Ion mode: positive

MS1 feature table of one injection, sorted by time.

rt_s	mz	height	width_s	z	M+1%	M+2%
989	510.504	2.8e1	6	-	-	-
989	598.631	2.2e1	7	-	-	-
989	670.642	2.0e1	3	-	-	-
989	143.958	2.0e1	4	-	-	-
989	457.322	1.7e1	6	-	-	-
989	430.927	1.6e1	3	-	-	-
989	657.623	1.3e1	6	-	-	-
989	140.993	1.2e1	7	-	-	-
990	582.604	4.8e1	4	-	-	-
990	660.652	4.1e1	19	1	65	-
990	609.609	3.9e1	8	-	-	-
990	103.958	2.5e1	28	-	-	-
990	682.656	1.6e1	4	-	-	-
990	601.555	1.5e1	5	-	-	-
990	527.541	1.5e1	7	-	-	-
990	509.490	1.4e1	2	-	-	-
990	182.964	1.4e1	4	-	-	-
990	124.089	1.2e1	5	-	-	-
990	648.649	5.0e1	14	-	-	-
990	215.125	3.0e1	22	-	-	-
990	706.718	2.5e1	4	-	-	-
991	597.620	2.5e1	3	-	-	-
991	217.106	2.0e1	6	-	-	-
991	265.967	5.1e1	4	-	-	-
991	146.981	3.8e1	6	-	-	-
991	688.667	2.9e1	5	-	-	-
991	569.579	2.9e1	7	-	-	-
991	537.519	2.1e1	7	-	-	-
992	526.536	3.3e1	5	-	-	-
992	605.576	2.9e1	4	-	-	-
992	628.587	2.8e1	3	-	-	-
992	546.503	2.7e1	8	-	-	-
992	539.547	2.4e1	6	-	-	-
992	575.533	2.0e1	3	-	-	-
992	443.327	1.9e1	6	-	-	-
992	511.497	1.7e1	4	-	-	-
992	696.657	1.7e1	5	-	-	-
992	507.471	1.3e1	6	-	-	-
992	487.358	1.2e1	4	-	-	-
992	658.635	3.7e1	7	-	-	-
992	482.473	1.7e1	7	-	-	-
993	610.637	3.7e1	3	-	-	-
993	674.659	3.7e1	10	-	-	-
993	621.432	3.2e1	5	-	-	-
993	623.630	3.2e1	8	-	-	-
993	652.679	3.1e1	5	-	-	-
993	498.505	2.6e1	9	-	-	-
993	485.350	2.1e1	17	-	-	-
993	691.706	1.8e1	5	-	-	-
993	100.509	1.7e1	10	-	-	-
993	681.715	1.4e1	7	-	-	-
993	273.167	3.7e1	3	-	-	-
993	614.563	3.6e1	12	-	-	-
993	628.575	3.5e1	7	-	-	-
993	549.517	3.1e1	9	-	-	-
993	567.574	3.1e1	9	-	-	-
993	584.615	2.2e1	4	-	-	-
993	518.461	1.8e1	5	-	-	-
993	484.489	1.5e1	5	-	-	-
993	236.991	1.4e1	7	-	-	-
993	147.935	1.4e1	12	-	-	-
994	563.531	3.1e1	3	-	-	-
994	510.495	3.1e1	12	-	-	-
994	663.666	3.0e1	11	-	-	-
994	617.577	2.2e1	4	-	-	-
994	687.670	1.2e1	3	-	-	-
994	593.591	3.5e1	11	-	-	-
994	635.631	3.1e1	6	-	-	-
994	494.451	1.5e1	7	-	-	-
994	558.501	1.5e1	2	-	-	-
994	559.400	1.4e1	6	-	-	-
994	257.140	1.3e1	9	-	-	-
994	393.309	1.3e1	6	-	-	-
995	338.350	1.7e1	4	-	-	-
995	703.700	1.6e1	5	-	-	-
995	721.743	1.4e1	4	-	-	-
995	401.949	1.4e1	4	-	-	-
995	486.509	1.2e1	4	-	-	-
995	141.984	1.0e1	4	-	-	-
995	649.651	3.1e1	11	-	-	-
995	560.535	2.4e1	5	-	-	-
995	647.618	2.3e1	3	-	-	-
995	639.650	2.2e1	6	-	-	-
995	659.630	2.1e1	7	-	-	-
995	624.201	1.5e1	4	-	-	-
995	406.326	1.5e1	2	-	-	-
995	491.428	1.1e1	5	-	-	-
995	530.481	1.1e1	6	-	-	-
996	554.569	4.3e1	8	-	-	-
996	690.686	3.6e1	3	-	-	-
996	581.584	3.4e1	8	-	-	-
996	565.549	2.9e1	5	-	-	-
996	692.704	2.4e1	4	-	-	-
996	689.673	1.5e1	3	-	-	-
996	650.667	4.6e1	9	-	-	-
996	102.128	3.4e1	32	-	-	-
996	694.708	2.3e1	4	-	-	-
996	601.541	1.9e1	5	-	-	-
996	587.524	1.8e1	4	-	-	-
996	186.150	1.8e1	9	-	-	-
996	584.607	1.8e1	3	-	-	-
996	171.149	1.0e1	4	-	-	-
997	273.172	4.4e1	4	-	-	-
997	540.557	3.7e1	6	-	-	-
997	146.985	3.2e1	7	-	-	-
997	563.542	2.7e1	2	-	-	-
997	520.485	1.8e1	5	-	-	-
997	506.468	1.8e1	2	-	-	-
997	662.661	4.3e1	10	-	-	-
997	441.315	4.2e1	11	-	-	-
997	656.613	3.2e1	15	-	-	-
997	600.547	2.6e1	6	-	-	-
997	686.673	2.1e1	7	-	-	-
997	657.629	1.9e1	4	-	-	-
997	653.677	1.6e1	3	-	-	-
997	641.573	1.2e1	9	-	-	-
998	644.620	3.5e1	4	-	-	-
998	182.192	2.9e1	19	-	-	-
998	661.646	2.1e1	3	-	-	-
998	569.589	1.8e1	4	-	-	-
998	654.691	1.8e1	6	-	-	-
998	124.088	1.5e1	7	-	-	-
998	559.497	1.4e1	4	-	-	-
998	257.131	1.1e1	6	-	-	-
998	167.035	3.8e1	4	-	-	-
998	638.669	3.0e1	7	-	-	-
998	523.503	2.0e1	6	-	-	-
998	182.187	1.9e1	4	-	-	-
999	279.164	4.3e1	4	-	-	-
999	471.336	2.3e1	14	-	-	-
999	556.595	1.9e1	5	-	-	-
1000	663.682	2.7e1	4	-	-	-
1000	547.495	1.9e1	6	-	-	-
1000	626.670	1.6e1	4	-	-	-
1000	518.459	1.6e1	4	-	-	-
1000	184.989	1.5e1	10	-	-	-
1000	695.729	1.1e1	4	-	-	-
1000	574.529	3.7e1	16	-	-	-
1000	170.099	1.4e1	8	-	-	-
1000	622.464	1.3e1	3	-	-	-
1000	748.752	1.2e1	3	-	-	-
1001	430.918	2.7e1	5	-	-	-
1001	633.624	2.6e1	4	-	-	-
1001	535.511	2.1e1	3	-	-	-
1001	714.697	2.0e1	4	-	-	-
1001	698.683	1.9e1	4	-	-	-
1001	659.646	1.6e1	5	-	-	-
1001	528.548	1.3e1	5	-	-	-
1001	821.539	1.1e1	4	-	-	-
1001	536.518	4.6e1	20	-	-	-
1001	652.660	3.5e1	4	-	-	-
1001	674.669	2.9e1	11	-	-	-
1001	605.585	2.8e1	8	-	-	-
1001	718.705	2.2e1	6	-	-	-
1001	443.332	2.1e1	10	-	-	-
1001	362.933	1.8e1	5	-	-	-
1001	669.631	1.3e1	3	-	-	-
1002	550.529	4.8e1	8	-	-	-
1002	273.168	4.6e1	4	-	-	-
1002	676.678	3.9e1	12	1	52	-
1002	671.631	1.5e1	4	-	-	-
1002	549.528	1.7e1	4	-	-	-
1002	584.505	1.6e1	5	-	-	-
1002	521.489	1.6e1	2	-	-	-
1002	639.673	1.3e1	3	-	-	-
1002	627.678	1.2e1	3	-	-	-
1003	540.548	4.2e1	16	-	-	-
1003	304.973	2.8e1	4	-	-	-
1003	666.687	2.6e1	6	-	-	-
1003	570.592	2.2e1	8	-	-	-
1003	627.560	1.6e1	5	-	-	-
1003	542.585	1.5e1	4	-	-	-
1003	136.024	1.3e1	7	-	-	-
1003	675.669	1.3e1	3	-	-	-
1003	636.637	4.5e1	7	-	-	-
1003	628.587	3.3e1	2	-	-	-
1003	595.604	2.9e1	9	-	-	-
1003	539.533	2.0e1	7	-	-	-
1003	469.928	1.7e1	13	-	-	-
1003	470.463	1.2e1	4	-	-	-
1003	705.674	1.0e1	4	-	-	-
1004	273.172	4.1e1	4	-	-	-
1004	623.636	3.5e1	10	-	-	-
1004	569.595	2.4e1	3	-	-	-
1004	672.651	2.4e1	3	-	-	-
1004	584.617	2.3e1	7	-	-	-
1004	531.396	2.1e1	5	-	-	-
1004	726.677	1.8e1	5	-	-	-
1004	610.187	1.4e1	7	-	-	-
1004	658.628	3.5e1	11	-	-	-
1004	586.533	2.5e1	4	-	-	-
1004	362.925	2.3e1	9	-	-	-
1004	544.473	1.6e1	5	-	-	-
1004	698.646	1.1e1	4	-	-	-
1005	660.639	4.2e1	5	-	-	-
1005	700.673	2.4e1	8	-	-	-
1005	498.498	1.8e1	7	-	-	-
1005	547.491	1.7e1	6	-	-	-
1005	728.721	1.6e1	4	-	-	-
1005	404.904	1.2e1	4	-	-	-
1005	112.019	1.1e1	3	-	-	-
1005	588.549	4.6e1	24	-	-	-
1005	635.632	3.0e1	11	-	-	-
1005	577.553	2.9e1	10	-	-	-
1005	575.529	2.8e1	7	-	-	-
1005	651.662	2.7e1	8	-	-	-
1005	704.695	2.4e1	6	-	-	-
1005	487.374	2.3e1	4	-	-	-
1005	571.489	1.8e1	4	-	-	-
1005	653.685	1.7e1	6	-	-	-
1005	259.146	1.4e1	6	-	-	-
1005	758.717	1.3e1	5	-	-	-
1005	257.136	1.1e1	4	-	-	-
1005	731.732	1.1e1	5	-	-	-
1006	565.543	2.4e1	4	-	-	-
1006	600.535	2.4e1	3	-	-	-
1006	520.492	2.3e1	19	-	-	-
1006	718.720	2.0e1	7	-	-	-
1006	675.654	2.0e1	5	-	-	-
1006	538.535	4.9e1	16	-	-	-
1006	632.606	4.9e1	11	-	-	-
1006	554.561	4.3e1	6	-	-	-
1006	602.574	3.9e1	4	-	-	-
1006	591.564	2.5e1	3	-	-	-
1006	566.899	1.6e1	8	-	-	-
1006	197.978	1.4e1	4	-	-	-
1007	612.653	1.9e1	5	-	-	-
1007	717.706	1.2e1	5	-	-	-
1007	644.626	3.7e1	4	-	-	-
1007	638.670	3.4e1	4	-	-	-
1007	548.517	3.1e1	4	-	-	-
1008	614.569	3.3e1	12	-	-	-
1008	628.584	3.0e1	5	-	-	-
1008	688.672	2.9e1	19	1	59	-
1008	551.533	2.7e1	3	-	-	-
1008	535.497	2.3e1	7	-	-	-
1008	561.516	1.9e1	4	-	-	-
1008	523.512	1.9e1	3	-	-	-
1008	494.467	1.8e1	6	-	-	-
1008	236.980	1.7e1	5	-	-	-
1008	530.469	1.5e1	5	-	-	-
1008	770.775	1.5e1	4	-	-	-
1008	554.571	4.8e1	13	-	-	-
1008	676.681	4.7e1	4	-	-	-
1008	660.652	4.3e1	4	-	-	-
1008	666.693	3.2e1	3	-	-	-
1008	569.585	2.8e1	10	-	-	-
1008	587.530	2.7e1	4	-	-	-
1008	304.980	2.2e1	4	-	-	-
1008	359.252	1.6e1	5	-	-	-
1008	552.177	1.4e1	4	-	-	-
1008	519.134	1.1e1	3	-	-	-
1009	619.595	3.9e1	5	-	-	-
1009	690.687	3.5e1	9	-	-	-
1009	591.569	3.3e1	12	-	-	-
1009	633.613	3.2e1	8	-	-	-
1009	399.322	2.2e1	4	-	-	-
1009	550.174	2.0e1	5	-	-	-
1009	338.350	1.9e1	4	-	-	-
1009	623.520	1.6e1	5	-	-	-
1009	537.925	1.6e1	3	-	-	-
1009	703.696	1.4e1	4	-	-	-
1009	136.021	1.3e1	4	-	-	-
1009	550.538	4.7e1	18	-	-	-
1009	215.128	4.1e1	11	-	-	-
1009	616.575	3.9e1	6	-	-	-
1009	581.576	3.7e1	9	-	-	-
1009	593.585	3.6e1	7	-	-	-
1009	553.557	2.7e1	4	-	-	-
1009	645.616	2.2e1	2	-	-	-
1009	682.639	2.0e1	4	-	-	-
1009	765.496	1.8e1	5	-	-	-
1009	443.341	1.7e1	4	-	-	-
1010	638.663	4.2e1	4	-	-	-
1010	630.600	3.9e1	20	-	-	-
1010	623.627	2.8e1	2	-	-	-
1010	102.125	2.2e1	5	-	-	-
1010	599.525	2.2e1	10	-	-	-
1010	597.627	1.9e1	7	-	-	-
1010	539.167	1.8e1	2	-	-	-
1010	186.152	1.6e1	4	-	-	-
1010	229.141	3.3e1	3	-	-	-
1010	674.654	3.2e1	4	-	-	-
1010	510.494	2.7e1	3	-	-	-
1010	647.636	2.5e1	6	-	-	-
1010	136.026	1.0e1	4	-	-	-
1011	576.544	5.0e1	8	-	-	-
1011	609.618	3.3e1	14	-	-	-
1011	555.570	2.8e1	15	-	-	-
1011	673.662	2.0e1	4	-	-	-
1011	573.521	1.9e1	7	-	-	-
1011	102.088	1.8e1	10	-	-	-
1011	304.304	1.1e1	3	-	-	-
1011	602.560	4.0e1	7	-	-	-
1011	621.442	3.2e1	9	-	-	-
1011	362.930	2.4e1	5	-	-	-
1011	492.446	2.2e1	7	-	-	-
1011	506.475	2.1e1	5	-	-	-
1011	545.482	1.6e1	4	-	-	-
1011	197.980	1.5e1	11	-	-	-
1011	559.380	1.5e1	5	-	-	-
1011	419.314	1.4e1	10	-	-	-
1012	648.653	5.0e1	5	-	-	-
1012	524.519	4.7e1	5	1	43	-
1012	588.556	3.6e1	4	-	-	-
1012	565.555	3.2e1	7	-	-	-
1012	546.503	2.8e1	7	-	-	-
1012	537.509	2.4e1	11	-	-	-
1012	627.575	1.7e1	5	-	-	-
1012	441.303	4.3e1	7	-	-	-
1012	548.528	3.0e1	5	-	-	-
1012	496.484	2.2e1	8	-	-	-
1012	542.562	2.1e1	7	-	-	-
1012	756.735	1.5e1	6	-	-	-
1012	740.685	1.4e1	4	-	-	-
1013	602.571	4.4e1	10	1	58	-
1013	527.531	1.0e1	3	-	-	-
1013	637.654	2.6e1	9	-	-	-
1013	617.595	2.4e1	3	-	-	-
1013	697.644	1.1e1	5	-	-	-
1014	588.541	4.1e1	5	-	-	-
1014	644.611	3.8e1	8	-	-	-
1014	548.519	3.6e1	7	-	-	-
1014	215.129	3.2e1	8	-	-	-
1014	549.511	2.4e1	3	-	-	-
1014	593.410	2.3e1	4	-	-	-
1014	399.313	1.9e1	3	-	-	-
1014	746.749	1.3e1	4	-	-	-
1014	149.930	1.3e1	6	-	-	-
1014	544.495	1.2e1	4	-	-	-
1014	603.424	1.1e1	3	-	-	-
1014	692.718	3.6e1	9	-	-	-
1014	574.525	3.3e1	3	-	-	-
1014	556.589	1.8e1	5	-	-	-
1014	498.894	1.4e1	6	-	-	-
1015	523.509	2.2e1	4	-	-	-
1015	359.244	1.6e1	5	-	-	-
1015	821.567	1.1e1	4	-	-	-
1015	567.575	2.9e1	5	-	-	-
1015	619.600	2.8e1	5	-	-	-
1015	653.680	2.7e1	3	-	-	-
1015	686.661	2.6e1	7	-	-	-
1015	716.706	2.5e1	7	-	-	-
1015	532.477	2.2e1	4	-	-	-
1015	401.934	2.2e1	7	-	-	-
1015	498.510	2.1e1	5	-	-	-
1015	102.093	2.0e1	13	-	-	-
1015	613.550	1.9e1	4	-	-	-
1015	629.584	1.7e1	8	-	-	-
1015	482.468	1.6e1	6	-	-	-
1015	710.666	1.4e1	3	-	-	-
1015	719.718	1.3e1	4	-	-	-
1015	170.096	1.1e1	6	-	-	-
1015	185.114	1.0e1	3	-	-	-
1016	664.668	4.4e1	8	-	-	-
1016	663.670	2.7e1	4	-	-	-
1016	645.607	2.0e1	5	-	-	-
1016	541.558	1.9e1	12	-	-	-
1016	663.486	1.6e1	4	-	-	-
1016	149.031	1.1e1	6	-	-	-
1016	607.588	4.3e1	4	-	-	-
1016	609.622	3.6e1	5	-	-	-
1016	651.660	2.7e1	4	-	-	-
1016	642.598	2.4e1	4	-	-	-
1016	599.525	2.1e1	5	-	-	-
1016	520.481	2.0e1	5	-	-	-
1016	612.550	2.0e1	2	-	-	-
1016	535.496	1.5e1	4	-	-	-
1016	557.472	1.4e1	6	-	-	-
1016	111.019	1.1e1	11	-	-	-
1017	616.587	5.1e1	7	-	-	-
1017	635.628	3.7e1	3	-	-	-
1017	658.630	3.7e1	9	-	-	-
1017	229.141	3.4e1	11	-	-	-
1017	414.274	3.0e1	3	-	-	-
1017	639.656	3.0e1	5	-	-	-
1017	625.649	2.5e1	13	-	-	-
1017	419.323	2.3e1	3	-	-	-
1017	508.932	1.9e1	7	-	-	-
1017	605.898	1.4e1	6	-	-	-
1017	540.546	3.6e1	3	-	-	-
1017	581.589	3.5e1	6	-	-	-
1017	666.676	3.5e1	4	-	-	-
1017	595.602	3.4e1	6	-	-	-
1017	427.284	2.9e1	4	-	-	-
1017	661.661	2.5e1	11	-	-	-
1017	656.607	2.3e1	8	-	-	-
1017	712.679	1.9e1	5	-	-	-
1018	574.531	2.9e1	3	-	-	-
1018	571.611	1.0e1	5	-	-	-
1018	593.584	3.3e1	3	-	-	-
1018	469.930	3.1e1	4	-	-	-
1018	217.105	1.7e1	11	-	-	-
1018	728.688	1.5e1	5	-	-	-
1018	103.954	1.3e1	6	-	-	-
1018	537.908	1.2e1	9	-	-	-
1018	259.156	1.2e1	4	-	-	-
1019	621.605	4.3e1	4	-	-	-
1019	522.499	3.5e1	11	-	-	-
1019	569.589	2.2e1	4	-	-	-
